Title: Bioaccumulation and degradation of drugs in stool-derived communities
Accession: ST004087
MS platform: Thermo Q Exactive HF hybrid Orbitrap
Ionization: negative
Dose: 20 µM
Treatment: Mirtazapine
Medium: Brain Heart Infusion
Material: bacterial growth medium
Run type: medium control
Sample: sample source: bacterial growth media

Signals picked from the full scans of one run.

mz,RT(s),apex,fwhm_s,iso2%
295.086,37,4.2e5,3,-
262.109,37,2.7e5,8,-
180.030,37,2.3e5,7,-
168.066,37,1.9e5,6,-
224.056,37,1.8e5,7,-
175.097,37,1.6e5,5,-
303.138,37,1.4e5,6,-
331.178,37,1.3e5,6,-
227.104,37,1.3e5,9,-
257.151,37,1.3e6,6,-
104.043,37,5.1e5,3,-
202.965,37,5.1e5,3,-
180.981,37,4.6e5,8,-
171.027,37,3.7e5,3,-
206.997,37,3.3e5,4,-
185.962,37,2.8e5,2,-
103.020,37,2.7e5,3,-
245.096,37,2.3e5,4,-
283.166,37,2.2e5,8,-
339.156,37,2.2e5,6,-
264.019,37,1.8e5,11,-
295.130,37,1.7e5,6,-
216.124,37,1.4e5,10,-
131.046,37,1.3e5,6,-
205.029,37,1.2e5,14,-
272.093,38,2.8e5,10,-
240.086,38,2.8e5,4,-
318.029,38,2.1e5,4,-
241.029,38,2.1e5,5,-
345.203,38,1.3e5,3,-
288.109,38,2.4e5,3,-
236.831,38,1.7e5,5,-
112.971,38,1.3e5,7,-
139.051,38,9.7e5,4,-
125.024,38,4.4e5,5,-
191.855,38,3.0e5,6,-
293.097,38,2.3e5,6,-
286.091,38,2.2e5,4,-
212.038,38,2.2e5,5,-
371.144,38,1.8e5,7,-
208.856,38,1.7e5,7,-
143.864,38,1.6e5,7,-
445.194,38,1.6e5,3,-
209.082,38,1.5e5,7,-
140.071,38,1.4e5,9,-
334.126,38,1.3e5,7,-
230.067,38,1.2e5,3,-
144.045,39,9.0e5,4,-
112.953,39,7.6e5,7,-
178.965,39,3.3e5,3,-
235.094,39,3.3e5,3,-
78.985,39,3.0e5,5,-
257.819,39,2.8e5,8,-
141.867,39,2.7e5,8,-
257.076,39,2.0e5,3,-
185.865,39,1.7e5,7,-
128.959,39,1.6e5,21,-
324.990,39,1.3e5,3,-
335.018,39,1.3e5,3,-
320.146,39,1.2e6,4,-
334.162,39,5.0e5,4,-
352.009,39,2.7e5,3,-
349.137,39,2.4e5,4,-
394.141,39,2.2e5,7,-
139.039,39,1.8e5,5,-
404.105,39,1.8e5,7,-
129.975,39,1.5e5,6,-
224.909,40,5.5e5,5,-
411.131,40,3.7e5,6,-
364.173,40,1.4e5,5,-
131.034,40,1.2e6,2,-
290.869,40,6.7e5,4,-
195.935,40,5.7e5,5,-
263.850,40,4.1e5,5,-
306.131,40,4.0e5,7,-
186.897,40,3.5e5,6,-
366.152,40,3.5e5,7,-
322.105,40,1.6e5,4,-
265.847,40,1.4e5,5,-
197.890,40,1.2e5,5,-
239.904,41,1.1e6,5,-
248.922,41,9.6e5,6,-
145.050,41,8.3e5,4,-
212.884,41,6.5e5,5,-
207.918,41,5.7e5,5,-
264.088,41,4.8e5,6,-
122.893,41,3.6e5,5,-
245.895,41,3.4e5,5,-
170.884,41,3.2e5,5,-
162.939,41,2.4e5,5,-
141.055,41,1.9e5,3,-
111.957,41,1.4e5,7,-
124.040,41,1.2e6,5,-
168.886,41,9.8e5,5,-
114.055,41,9.6e5,9,-
320.110,41,4.2e5,6,-
255.822,41,2.6e5,8,-
204.070,41,2.5e5,8,-
184.007,41,1.9e5,9,-
149.912,41,1.6e5,4,-
95.934,41,1.2e5,6,-
195.906,41,1.5e6,5,-
102.985,41,5.4e5,4,-
103.919,41,2.8e5,5,-
121.076,41,2.5e5,3,-
163.928,41,1.8e5,5,-
193.910,41,1.3e5,4,-
149.027,42,9.6e5,6,-
337.993,42,5.0e5,4,-
292.896,42,2.7e5,5,-
195.953,42,2.4e5,6,-
240.902,42,2.4e5,4,-
308.967,42,1.5e5,4,-
60.474,42,1.4e5,5,-
60.475,42,1.3e5,4,-
321.003,42,1.3e5,2,-
230.103,42,1.4e6,6,-
239.067,42,9.4e5,2,-
213.916,42,2.6e5,4,-
243.060,42,1.8e5,4,-
362.157,42,1.6e5,7,-
352.118,42,1.6e5,7,-
231.943,42,1.6e5,4,-
368.147,42,1.6e5,5,-
272.076,42,1.5e5,4,-
140.017,42,1.3e5,8,-
232.029,43,3.8e5,7,-
221.078,43,3.6e5,4,-
153.019,43,2.8e5,4,-
388.137,43,2.5e5,6,-
126.055,43,2.4e5,5,-
349.116,43,2.4e5,5,-
351.918,43,1.8e5,5,-
290.009,43,1.7e5,5,-
385.993,43,1.7e5,5,-
224.827,43,1.4e5,5,-
111.007,43,1.3e5,7,-
364.137,43,1.3e5,5,-
265.104,43,8.6e5,5,-
190.050,43,5.6e5,7,-
168.041,43,4.4e5,2,-
269.078,43,3.3e5,4,-
256.065,43,2.0e5,5,-
278.068,43,1.6e5,5,-
63.992,43,1.5e5,7,-
119.946,43,1.3e5,6,-
222.830,43,1.2e5,6,-
187.042,44,1.3e6,3,-
128.017,44,8.0e5,5,-
375.189,44,7.6e5,6,-
102.055,44,2.5e5,3,-
343.126,44,1.8e5,5,-
100.076,44,1.8e5,2,-
368.219,44,1.7e5,10,-
255.062,44,1.6e5,5,-
197.093,44,1.5e5,8,-
417.199,44,1.3e5,5,-
188.949,44,1.1e6,3,-
87.008,44,6.0e5,9,-
157.011,44,5.1e5,3,-
209.066,44,4.2e5,3,-
144.959,44,2.9e5,3,-
186.045,44,2.8e5,3,-
112.040,44,2.4e5,4,-
405.200,44,2.3e5,4,-
179.001,44,2.1e5,8,-
232.975,44,1.9e5,2,-
197.808,44,1.6e5,6,-
322.883,44,1.2e5,2,-
112.962,44,3.2e5,11,-
292.115,44,3.0e5,3,-
320.074,44,2.8e5,4,-
306.094,44,1.6e5,4,-
299.088,44,1.4e5,3,-
195.811,44,1.3e5,7,-
218.013,45,1.0e6,3,-
250.072,45,7.6e5,4,-
175.061,45,7.3e5,6,-
125.035,45,5.9e5,4,-
216.056,45,5.0e5,3,-
527.252,45,4.8e5,4,-
175.097,45,4.0e5,3,-
184.097,45,3.9e5,4,-
332.126,45,3.1e5,6,-
277.184,45,2.9e5,5,-
209.004,45,2.8e5,23,-
268.060,45,2.6e5,3,-
152.035,45,2.5e5,7,-
191.013,45,2.4e5,8,-
280.130,45,2.0e5,5,-
227.140,45,1.8e5,10,-
331.022,45,1.4e5,15,-
254.013,45,1.2e5,2,-
94.994,45,1.2e6,3,-
71.013,45,4.5e5,4,-
286.120,45,3.2e5,5,-
291.200,45,2.0e5,5,-
249.098,45,1.9e5,3,-
385.189,45,1.7e5,5,-
297.145,45,1.7e5,3,-
233.028,45,1.3e5,3,-
260.093,45,1.2e5,3,-
183.039,46,7.2e5,1,-
246.067,46,5.8e5,3,-
155.011,46,4.4e5,4,-
243.099,46,3.6e5,9,-
342.172,46,2.4e5,3,-
190.017,46,2.4e5,7,-
231.068,46,1.6e5,4,-
221.012,46,1.5e5,6,-
274.986,46,1.5e5,10,-
157.008,46,1.4e5,5,-
99.008,46,1.2e5,17,-
82.953,46,1.3e6,4,-
119.034,46,1.2e6,4,-
290.034,46,4.0e5,5,-
303.125,46,4.0e5,3,-
162.839,46,3.7e5,8,-
147.026,46,3.4e5,4,-
386.198,46,2.2e5,4,-
170.045,46,2.0e5,10,-
91.054,46,2.0e5,4,-
289.141,46,1.9e5,7,-
145.031,46,1.6e5,5,-
250.109,46,7.4e5,4,-
245.093,46,4.9e5,5,-
113.006,46,3.3e5,8,-
208.061,46,3.3e5,6,-
138.055,46,3.3e5,13,-
348.170,46,1.4e5,5,-
87.044,47,7.9e5,3,-
216.930,47,4.0e5,3,-
411.103,47,3.2e5,4,-
184.080,47,2.6e5,5,-
173.056,47,2.4e5,2,-
345.921,47,1.7e5,5,-
317.078,47,1.6e5,4,-
137.035,47,1.3e5,11,-
174.077,47,1.4e6,3,-
253.002,47,1.2e6,3,-
160.841,47,3.3e5,9,-
303.084,47,2.6e5,7,-
237.041,47,2.6e5,4,-
358.167,47,2.5e5,3,-
345.135,47,1.4e5,4,-
213.124,47,1.3e5,5,-
213.022,47,1.2e5,5,-
376.156,48,1.1e6,3,-
221.056,48,2.5e5,4,-
183.780,48,2.3e5,3,-
182.387,48,2.2e5,3,-
245.049,48,1.5e5,4,-
255.135,48,6.4e5,5,-
201.088,48,5.7e5,5,-
283.007,48,3.1e5,5,-
297.075,48,3.0e5,4,-
317.125,48,3.0e5,5,-
491.252,48,2.9e5,3,-
496.283,48,2.8e5,3,-
246.078,48,2.7e5,7,-
420.182,48,2.3e5,3,-
154.050,48,1.8e5,7,-
179.034,48,1.6e5,7,-
343.924,48,1.5e5,5,-
152.071,48,1.4e5,7,-
309.101,49,1.2e6,4,-
389.154,49,9.4e5,3,-
219.059,49,8.6e5,3,-
153.041,49,6.2e5,4,-
232.119,49,5.9e5,3,-
329.013,49,5.5e5,5,-
156.029,49,4.5e5,3,-
362.141,49,4.0e5,3,-
324.010,49,3.4e5,5,-
248.060,49,3.3e5,5,-
197.056,49,3.3e5,3,-
366.166,49,2.9e5,3,-
132.867,49,2.7e5,7,-
195.077,49,2.6e5,3,-
169.017,49,2.6e5,3,-
441.168,49,2.4e5,4,-
394.198,49,2.3e5,6,-
427.224,49,1.9e5,3,-
187.061,49,1.7e5,3,-
308.955,49,1.7e5,5,-
363.145,49,1.7e5,3,-
457.068,49,1.5e5,2,-
241.041,49,1.4e5,5,-
439.257,49,1.3e5,8,-
225.088,49,1.2e5,7,-
84.950,49,6.8e5,8,-
295.110,49,6.4e5,2,-
328.157,49,5.6e5,2,-
467.097,49,3.3e5,3,-
509.209,49,3.2e5,3,-
232.028,49,2.8e5,4,-
372.182,49,2.5e5,3,-
157.050,49,2.2e5,4,-
229.083,49,2.1e5,5,-
260.078,49,2.1e5,5,-
179.038,49,1.9e5,5,-
214.072,49,1.9e5,6,-
311.125,49,1.6e5,5,-
252.037,49,1.3e5,5,-
261.059,49,1.2e5,7,-
480.172,49,1.1e6,3,-
301.141,49,1.0e6,5,-
374.144,49,9.1e5,4,-
251.070,49,7.8e5,5,-
112.016,49,7.0e5,4,-
331.156,49,6.8e5,3,-
357.167,49,5.9e5,5,-
189.040,49,4.2e5,5,-
257.078,49,3.4e5,4,-
233.012,49,2.9e5,5,-
256.950,49,2.8e5,4,-
410.210,49,2.8e5,3,-
266.115,49,2.7e5,3,-
370.016,49,2.7e5,4,-
271.167,49,2.7e5,5,-
269.151,49,2.5e5,7,-
157.014,49,2.4e5,5,-
171.029,49,2.3e5,5,-
304.048,49,1.7e5,6,-
354.081,49,1.7e5,3,-
94.029,49,1.6e5,7,-
208.010,49,1.6e5,4,-
79.956,49,1.5e5,3,-
133.013,49,1.5e5,8,-
282.019,49,1.4e5,2,-
114.989,49,1.3e5,3,-
110.691,49,1.2e5,2,-
151.006,50,9.5e5,5,-
425.209,50,4.4e5,5,-
194.045,50,4.4e5,6,-
148.043,50,2.9e5,10,-
290.107,50,2.3e5,5,-
413.209,50,1.9e5,3,-
72.774,50,1.7e5,3,-
538.294,50,1.5e5,3,-
376.064,50,1.5e5,3,-
281.115,50,1.5e5,4,-
72.775,50,1.5e5,3,-
299.161,50,1.3e5,12,-
184.130,50,1.2e5,5,-
216.087,50,1.3e6,7,-
243.135,50,7.5e5,5,-
283.130,50,7.3e5,10,-
246.991,50,4.5e5,2,-
424.226,50,2.8e5,3,-
227.089,50,2.6e5,5,-
325.141,50,2.5e5,8,-
456.195,50,2.1e5,3,-
228.088,50,1.9e5,9,-
218.997,50,1.7e5,2,-
166.982,50,1.5e5,7,-
234.044,50,1.5e5,2,-
154.087,50,1.5e5,4,-
295.865,50,1.4e5,6,-
335.126,50,1.3e5,8,-
297.861,50,1.3e5,5,-
317.007,50,1.3e5,15,-
144.943,50,1.2e5,4,-
342.204,51,1.1e6,6,-
182.045,51,6.4e5,8,-
425.173,51,5.3e5,3,-
200.056,51,4.0e5,3,-
303.099,51,2.9e5,7,-
247.109,51,2.2e5,6,-
321.110,51,2.2e5,4,-
467.081,51,2.1e5,3,-
340.188,51,2.0e5,8,-
239.104,51,2.0e5,5,-
315.922,51,1.7e5,5,-
154.014,51,1.7e5,5,-
391.184,51,1.6e5,7,-
487.145,51,1.6e5,2,-
316.119,51,1.4e5,6,-
172.991,51,1.2e5,2,-
229.119,51,1.3e6,9,-
231.077,51,9.6e5,5,-
194.996,51,6.5e5,7,-
254.067,51,6.0e5,3,-
142.050,51,4.2e5,10,-
217.065,51,2.5e5,4,-
149.024,51,2.2e5,6,-
119.036,51,2.2e5,3,-
444.156,51,1.7e5,3,-
155.001,51,1.7e5,7,-
173.926,51,1.7e5,5,-
173.104,51,1.2e5,2,-
325.120,51,1.1e6,5,-
134.046,51,8.8e5,6,-
262.097,51,5.1e5,5,-
253.083,51,5.1e5,4,-
257.067,51,4.7e5,7,-
186.077,51,3.8e5,8,-
288.109,51,3.6e5,5,-
182.028,51,3.3e5,10,-
237.088,51,2.9e5,4,-
